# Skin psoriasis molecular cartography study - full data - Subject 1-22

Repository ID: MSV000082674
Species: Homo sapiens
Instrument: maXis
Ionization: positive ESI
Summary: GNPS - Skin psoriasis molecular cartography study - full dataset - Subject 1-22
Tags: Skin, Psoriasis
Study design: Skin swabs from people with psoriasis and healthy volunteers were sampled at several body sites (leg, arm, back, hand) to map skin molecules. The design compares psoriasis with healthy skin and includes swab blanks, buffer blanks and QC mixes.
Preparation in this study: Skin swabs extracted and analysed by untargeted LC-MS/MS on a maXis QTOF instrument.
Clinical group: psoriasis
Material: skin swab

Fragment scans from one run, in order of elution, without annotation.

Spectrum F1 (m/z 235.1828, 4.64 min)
(194.9860, 103); (235.1823, 1000)

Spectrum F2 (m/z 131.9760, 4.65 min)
(86.0987, 897); (114.0541, 1000)

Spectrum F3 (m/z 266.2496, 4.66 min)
(95.0847, 551); (109.0995, 269); (121.1037, 602); (145.0976, 487); (194.1840, 436); (238.2491, 602); (247.1351, 667); (251.1222, 692); (255.8444, 1000); (261.0979, 577)

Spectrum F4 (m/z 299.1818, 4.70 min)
(89.0596, 217); (151.1156, 166); (162.9164, 220); (240.2203, 162); (259.1183, 173); (266.0206, 177); (282.1501, 191); (283.2176, 173); (284.2597, 177); (299.1801, 1000)

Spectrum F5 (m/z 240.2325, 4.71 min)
(99.0445, 107); (152.9863, 86); (216.9640, 68); (223.1348, 97); (236.0390, 81); (240.2350, 1000)

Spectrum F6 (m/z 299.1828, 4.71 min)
(227.1123, 180); (229.9507, 123); (236.1677, 165); (239.2448, 192); (240.2288, 141); (241.2449, 300); (265.2609, 129); (273.1707, 141); (295.0072, 105); (299.1828, 1000)

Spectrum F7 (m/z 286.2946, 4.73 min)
(96.0887, 30); (103.1209, 33); (184.1779, 67); (196.1827, 32); (204.0855, 39); (240.2335, 1000); (241.2407, 284); (267.2673, 34); (269.1716, 39); (286.2905, 258)

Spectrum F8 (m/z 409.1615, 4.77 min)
(161.0260, 108); (167.0380, 141); (280.0049, 158); (320.0175, 105); (324.9539, 172); (343.2263, 116); (347.2313, 75); (351.1804, 152); (407.2416, 69); (409.1580, 1000)

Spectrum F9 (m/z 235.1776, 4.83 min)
(86.0967, 395); (121.0680, 122); (121.0997, 99); (149.0528, 42); (192.9497, 127); (212.9508, 38); (217.1377, 70); (229.0499, 45); (235.1800, 1000)

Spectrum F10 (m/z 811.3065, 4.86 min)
(143.1095, 75); (267.1325, 45); (327.1728, 47); (409.1602, 202); (410.1690, 57); (425.1372, 1000); (426.1382, 321); (427.1412, 56); (529.2775, 49); (582.0347, 52)

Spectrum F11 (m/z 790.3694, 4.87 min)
(105.0662, 107); (121.0652, 73); (212.0934, 55); (267.1194, 97); (369.1715, 99); (387.1797, 1000); (388.1836, 197); (404.2062, 552); (405.2108, 91); (409.1615, 247)

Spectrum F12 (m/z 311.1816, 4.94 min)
(111.0466, 203); (119.0436, 191); (152.0645, 207); (167.0752, 195); (215.1751, 207); (237.1208, 243); (255.1180, 462); (275.1997, 354); (289.1431, 207); (311.1834, 1000)

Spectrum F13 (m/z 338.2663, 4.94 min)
(111.0750, 102); (177.0803, 107); (183.0380, 104); (236.1281, 116); (247.0492, 178); (287.0059, 102); (321.2066, 104); (322.2029, 141); (334.1525, 215); (338.2639, 1000)

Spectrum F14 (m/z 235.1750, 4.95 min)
(85.0629, 205); (162.0415, 782); (173.0800, 1000); (184.0605, 718); (194.9524, 282); (210.9559, 500)

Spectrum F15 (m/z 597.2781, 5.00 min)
(137.0972, 215); (178.1156, 170); (181.0944, 228); (251.0845, 222); (307.1092, 167); (388.1689, 212); (409.1710, 187); (418.1506, 167); (595.3534, 270); (597.2809, 1000)

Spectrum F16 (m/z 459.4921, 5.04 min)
(205.1572, 76); (230.2461, 1000); (231.2417, 133); (251.1327, 85); (259.0938, 92); (273.0374, 69); (357.1002, 67); (371.1644, 70); (457.3132, 65); (459.4871, 336)

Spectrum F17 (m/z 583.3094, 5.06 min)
(219.0749, 136); (255.0856, 136); (278.1484, 124); (313.0853, 136); (385.2227, 166); (389.2189, 109); (424.1890, 131); (437.2242, 119); (444.0249, 163); (583.3137, 1000)

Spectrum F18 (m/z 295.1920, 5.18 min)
(161.1034, 231); (167.1002, 178); (221.1236, 513); (231.1220, 219); (239.1300, 409); (248.0084, 244); (264.2681, 240); (267.1794, 289); (293.1334, 198); (295.1935, 1000)

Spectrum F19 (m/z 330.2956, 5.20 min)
(109.0971, 207); (125.1018, 122); (189.1092, 124); (207.1224, 117); (259.2446, 122); (264.2604, 296); (292.2673, 139); (294.2787, 1000); (312.2827, 310); (330.2996, 580)

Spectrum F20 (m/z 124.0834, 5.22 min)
(124.0354, 361); (124.0872, 1000)

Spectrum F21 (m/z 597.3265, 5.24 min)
(125.0557, 63); (211.0875, 61); (243.1178, 64); (387.2380, 117); (409.2117, 79); (437.2071, 76); (441.1624, 77); (529.2324, 85); (595.3299, 136); (597.3275, 1000)

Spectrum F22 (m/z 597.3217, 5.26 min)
(123.0826, 114); (179.1071, 114); (228.0538, 126); (255.1229, 126); (395.2179, 116); (403.1660, 120); (437.1955, 253); (566.9463, 161); (595.3257, 114); (597.3277, 1000)

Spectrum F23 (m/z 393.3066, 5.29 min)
(126.0464, 165); (181.0114, 126); (255.0941, 183); (273.1408, 183); (290.2398, 286); (335.3055, 242); (338.2463, 124); (358.2260, 175); (359.2267, 137); (393.3037, 1000)

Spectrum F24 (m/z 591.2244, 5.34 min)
(137.0558, 617); (189.0867, 215); (203.0605, 140); (203.0989, 206); (205.0544, 255); (247.0594, 1000); (248.0684, 225); (327.1653, 201); (336.6671, 151); (573.3217, 222)

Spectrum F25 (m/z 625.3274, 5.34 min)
(226.9245, 53); (274.9329, 67); (286.9330, 55); (287.9556, 89); (329.9541, 66); (331.9547, 87); (477.9899, 96); (540.0177, 88); (622.0311, 1000); (623.0308, 566)

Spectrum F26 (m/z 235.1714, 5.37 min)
(86.0979, 1000); (105.0379, 528); (188.9619, 343); (206.9741, 482); (211.9495, 370)

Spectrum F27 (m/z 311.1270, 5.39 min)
(142.9343, 232); (175.1110, 150); (198.0418, 152); (268.2561, 227); (276.1712, 183); (291.1904, 304); (293.2033, 131); (309.1850, 116); (309.2344, 165); (311.1241, 1000)

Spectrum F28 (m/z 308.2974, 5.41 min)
(94.0654, 101); (111.0418, 131); (177.0188, 139); (263.0517, 101); (263.2089, 119); (267.2181, 56); (278.2838, 72); (290.2856, 80); (306.2865, 97); (308.2930, 1000)

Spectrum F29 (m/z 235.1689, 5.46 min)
(86.0938, 1000); (95.0439, 458); (110.9728, 287); (217.1082, 255); (217.9851, 344)

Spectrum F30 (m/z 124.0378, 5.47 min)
(84.0481, 407); (107.0640, 407); (124.0370, 1000)

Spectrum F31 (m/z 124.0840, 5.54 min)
(97.1006, 112); (124.0866, 1000)

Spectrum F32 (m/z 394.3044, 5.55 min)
(110.0722, 128); (177.0629, 89); (219.0850, 116); (273.0497, 89); (290.0312, 126); (310.2088, 217); (325.1700, 99); (361.2298, 104); (387.2550, 86); (394.3009, 1000)

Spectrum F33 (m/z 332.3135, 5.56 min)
(115.9968, 50); (123.0806, 149); (186.0855, 158); (213.0438, 87); (215.1582, 207); (239.2410, 133); (288.9182, 127); (296.3011, 337); (297.0906, 105); (332.3115, 1000)

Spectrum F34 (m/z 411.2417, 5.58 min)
(101.0697, 790); (195.0232, 658); (219.1100, 698); (268.0936, 1000); (325.0123, 553); (348.8608, 421); (351.0037, 606); (351.3379, 382); (372.2114, 395); (396.3188, 500)

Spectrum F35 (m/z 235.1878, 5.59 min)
(86.0918, 962); (162.0962, 1000); (229.0354, 808)

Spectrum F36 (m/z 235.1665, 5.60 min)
(86.0927, 737); (98.0993, 381); (176.0806, 458); (189.0434, 441); (192.9426, 1000); (196.0308, 415)

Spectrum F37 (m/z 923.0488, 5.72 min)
(250.9143, 124); (321.9275, 207); (339.9366, 182); (431.9583, 122); (453.9481, 141); (545.9617, 180); (565.9626, 339); (677.9697, 547); (678.9712, 148); (789.9830, 1000)

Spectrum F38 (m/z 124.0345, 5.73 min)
(105.0440, 118); (124.0368, 1000)

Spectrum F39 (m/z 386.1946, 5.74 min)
(105.0693, 1000); (157.0858, 135); (233.1191, 81); (298.8785, 141); (309.1660, 95); (369.1626, 89); (369.2832, 127); (370.1718, 121); (384.2001, 144)

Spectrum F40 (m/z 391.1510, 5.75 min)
(211.1002, 108); (222.1823, 102); (223.1360, 95); (263.2411, 95); (280.1597, 124); (286.1000, 86); (357.1874, 172); (369.1452, 174); (389.2587, 117); (391.1517, 1000)

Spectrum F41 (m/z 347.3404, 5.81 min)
(183.0960, 891); (246.2305, 1000); (280.2953, 594); (289.0360, 688); (291.2307, 297); (298.3108, 594); (310.1750, 578); (310.3062, 906); (311.2007, 781); (329.3147, 406)

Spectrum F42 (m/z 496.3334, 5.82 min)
(103.0788, 103); (115.0721, 97); (156.9980, 95); (184.0759, 1000); (295.1557, 141); (359.1564, 82); (423.3171, 131); (477.3485, 95); (480.3155, 110); (493.3005, 175)

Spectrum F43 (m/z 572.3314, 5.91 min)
(161.0942, 97); (184.0724, 1000); (185.0676, 149); (268.2046, 111); (281.2413, 88); (298.2131, 126); (301.1004, 121); (369.2440, 111); (383.2918, 85); (572.3289, 777)

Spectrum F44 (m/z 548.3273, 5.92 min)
(97.0954, 115); (115.9574, 90); (127.0779, 84); (153.0936, 96); (174.1258, 85); (184.0728, 1000); (185.0738, 180); (245.1358, 87); (321.2199, 92); (489.2180, 85)

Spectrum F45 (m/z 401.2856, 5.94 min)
(227.1308, 40); (241.2353, 34); (243.1476, 49); (296.2959, 222); (297.2909, 90); (297.3132, 66); (383.2957, 35); (387.6801, 45); (399.3600, 55); (401.2908, 1000)

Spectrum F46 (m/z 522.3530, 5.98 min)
(117.9976, 151); (173.0936, 140); (184.0733, 1000); (293.1987, 157); (303.1795, 131); (339.0925, 142); (375.1317, 157); (422.1513, 134); (498.4869, 177); (522.3603, 535)

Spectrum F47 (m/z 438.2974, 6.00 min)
(226.1537, 150); (253.1492, 145); (261.1657, 142); (266.2438, 153); (266.2849, 255); (273.1688, 204); (284.2996, 220); (351.0136, 158); (418.2956, 153); (438.2935, 1000)

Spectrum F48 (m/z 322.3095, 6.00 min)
(235.1619, 364); (255.2093, 1000); (262.1246, 709); (286.0119, 509)

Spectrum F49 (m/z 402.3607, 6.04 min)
(95.0450, 327); (169.0295, 434); (171.0156, 340); (201.1483, 434); (251.1674, 327); (271.1613, 547); (283.2586, 1000); (284.2683, 993); (297.2982, 387); (400.3837, 627)

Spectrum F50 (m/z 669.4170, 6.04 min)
(87.0395, 632); (87.0748, 566); (169.0364, 764); (229.1389, 623); (253.1276, 566); (347.2656, 679); (367.2969, 566); (377.2317, 538); (381.2652, 1000); (555.0062, 604)

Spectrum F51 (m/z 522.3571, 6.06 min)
(81.0311, 113); (104.1061, 325); (133.0913, 109); (184.0752, 375); (193.0518, 148); (213.1324, 125); (337.3112, 158); (504.3731, 128); (508.3438, 134); (522.3500, 1000)

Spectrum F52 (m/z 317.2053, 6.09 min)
(120.9577, 774); (131.0634, 1000); (219.1772, 872); (225.1770, 613); (227.1947, 742); (299.1931, 468); (301.8582, 613); (315.1713, 549)

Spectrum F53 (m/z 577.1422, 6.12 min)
(184.0830, 355); (190.1140, 171); (219.0594, 143); (245.1320, 143); (293.2155, 169); (295.1620, 210); (371.2555, 159); (385.0896, 143); (535.4109, 146); (577.1395, 1000)

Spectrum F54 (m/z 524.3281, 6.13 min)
(86.0969, 184); (184.0728, 1000); (189.0899, 141); (203.1469, 137); (285.1351, 113); (297.1083, 115); (327.2004, 143); (391.1385, 91); (397.1900, 133); (521.3069, 137)

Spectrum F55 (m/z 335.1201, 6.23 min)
(91.0578, 75); (92.0544, 76); (179.0711, 60); (201.1052, 55); (240.2648, 65); (279.7526, 63); (332.3557, 58); (333.2122, 51); (333.3351, 1000); (335.1214, 119)

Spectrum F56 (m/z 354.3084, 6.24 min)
(131.0880, 160); (166.0216, 97); (244.1188, 119); (257.0465, 99); (270.9413, 93); (313.1788, 105); (319.2916, 138); (331.3050, 1000); (334.3034, 95); (337.2538, 93)

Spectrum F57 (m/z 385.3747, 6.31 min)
(180.9584, 58); (187.1116, 90); (245.0399, 94); (289.2838, 88); (324.3216, 1000); (325.2258, 69); (325.3451, 119); (352.2298, 67); (369.2221, 60); (385.3791, 869)

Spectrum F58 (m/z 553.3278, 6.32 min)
(139.0739, 408); (184.0737, 717); (193.1310, 408); (211.0965, 1000); (226.0842, 483); (257.0414, 525); (278.1952, 450); (325.1223, 475); (339.1307, 508); (551.3757, 542)

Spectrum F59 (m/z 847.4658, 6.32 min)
(142.1197, 196); (227.1255, 276); (332.1435, 199); (340.9160, 199); (379.2868, 199); (444.9977, 193); (482.1973, 206); (796.2916, 239); (808.0090, 528); (847.4742, 1000)

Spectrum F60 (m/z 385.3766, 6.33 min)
(166.0977, 115); (217.1927, 113); (227.1235, 105); (256.1339, 99); (324.3297, 1000); (345.2401, 209); (357.3242, 170); (365.2701, 175); (383.1806, 170); (385.3720, 526)
